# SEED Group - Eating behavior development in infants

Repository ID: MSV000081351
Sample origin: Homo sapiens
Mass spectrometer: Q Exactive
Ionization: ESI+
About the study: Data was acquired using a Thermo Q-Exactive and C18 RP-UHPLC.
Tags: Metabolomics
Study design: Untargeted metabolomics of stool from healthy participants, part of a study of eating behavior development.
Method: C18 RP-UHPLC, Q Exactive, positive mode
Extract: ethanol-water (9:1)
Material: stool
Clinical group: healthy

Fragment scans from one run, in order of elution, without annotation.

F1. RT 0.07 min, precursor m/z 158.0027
55.935 9
78.997 11
97.008 44
106.992 50
125.002 100
128.951 11
135.945 5
146.961 6

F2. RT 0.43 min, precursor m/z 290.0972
86.096 5
144.065 11
203.066 8
221.077 25
249.070 6
267.082 100
268.084 9
285.092 13
290.098 4

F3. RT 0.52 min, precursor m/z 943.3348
265.051 6
283.059 11
455.123 31
473.134 100
474.137 10
491.145 10

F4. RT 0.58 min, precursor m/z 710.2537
70.065 5
235.119 100
236.122 18
258.064 7
276.075 22
466.150 24
483.210 12
484.213 4

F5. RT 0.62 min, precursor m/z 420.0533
84.081 4
86.096 8
317.080 45
335.091 25
379.026 10
397.038 100
398.041 8
415.048 30

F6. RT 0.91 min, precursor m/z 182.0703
56.965 5
70.065 5
72.937 12
90.948 6
113.964 100
131.974 42
136.076 6
141.958 17
159.055 19
159.969 19
164.107 4
168.060 5
176.981 13

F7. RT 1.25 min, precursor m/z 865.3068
299.069 4
317.080 80
318.084 4
335.091 43
345.076 100
346.079 5
363.086 33
559.188 4

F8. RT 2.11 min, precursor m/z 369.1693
121.007 10
123.023 14
131.028 4
137.039 5
147.023 9
149.039 17
183.078 7
193.065 100
219.081 7
263.106 28
351.159 60
352.162 5

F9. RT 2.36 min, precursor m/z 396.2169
70.065 25
121.007 15
123.023 24
131.028 6
137.039 10
147.023 14
149.039 23
193.065 100
194.068 11
205.091 7
219.081 24
229.154 6
263.106 12
307.132 11
396.219 71

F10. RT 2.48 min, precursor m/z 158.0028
78.997 8
97.008 45
106.992 43
125.002 100

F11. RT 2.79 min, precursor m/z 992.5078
70.065 6
213.123 9
362.169 7
459.221 20
556.274 100
557.278 14

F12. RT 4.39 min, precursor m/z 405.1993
98.021 22
195.074 100
308.146 18
351.232 5
369.242 7
405.199 83

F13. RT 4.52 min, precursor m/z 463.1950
133.101 4
381.140 22
399.151 100
400.154 9
417.162 85
418.165 9

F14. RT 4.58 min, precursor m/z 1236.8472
235.148 4
243.138 7
245.153 9
253.158 7
271.169 19
307.241 5
317.226 9
335.236 35
353.247 100
354.251 9
371.258 41
372.261 4
389.268 71
390.272 6
407.279 47
424.305 36

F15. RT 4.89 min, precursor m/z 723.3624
223.100 15
241.111 31
259.121 10
267.090 31
285.100 91
286.102 4
303.111 100
304.114 6
321.122 8
477.215 15
495.226 46
496.230 5

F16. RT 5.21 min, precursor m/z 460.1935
373.135 19
391.146 100
392.149 7
396.151 5
409.157 10
414.162 15

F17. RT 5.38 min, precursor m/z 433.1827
351.127 5
387.151 41
387.653 7
405.162 100
406.165 9
423.172 11
428.177 5

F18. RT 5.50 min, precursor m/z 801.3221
98.975 20
116.986 11
143.002 15
158.996 24
161.012 12
170.996 15
177.007 16
182.996 15
189.007 9
201.007 53
219.018 41
237.028 7
243.017 44
261.028 23
279.038 38
297.048 10
321.049 27
393.122 8
411.133 11
471.154 100
472.157 6
489.164 14

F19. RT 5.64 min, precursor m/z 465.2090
81.070 5
95.085 4
133.101 4
227.200 6
365.143 5
401.167 28
419.177 100
420.181 8
424.184 5
437.189 11
442.195 12
460.207 5

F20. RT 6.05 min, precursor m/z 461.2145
81.070 5
95.085 5
379.160 10
397.171 21
406.177 8
415.182 100
416.187 9
433.193 51
434.197 5

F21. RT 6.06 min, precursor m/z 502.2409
379.159 7
397.171 14
415.182 100
416.186 9
433.193 56
434.196 5
438.198 5
451.204 4
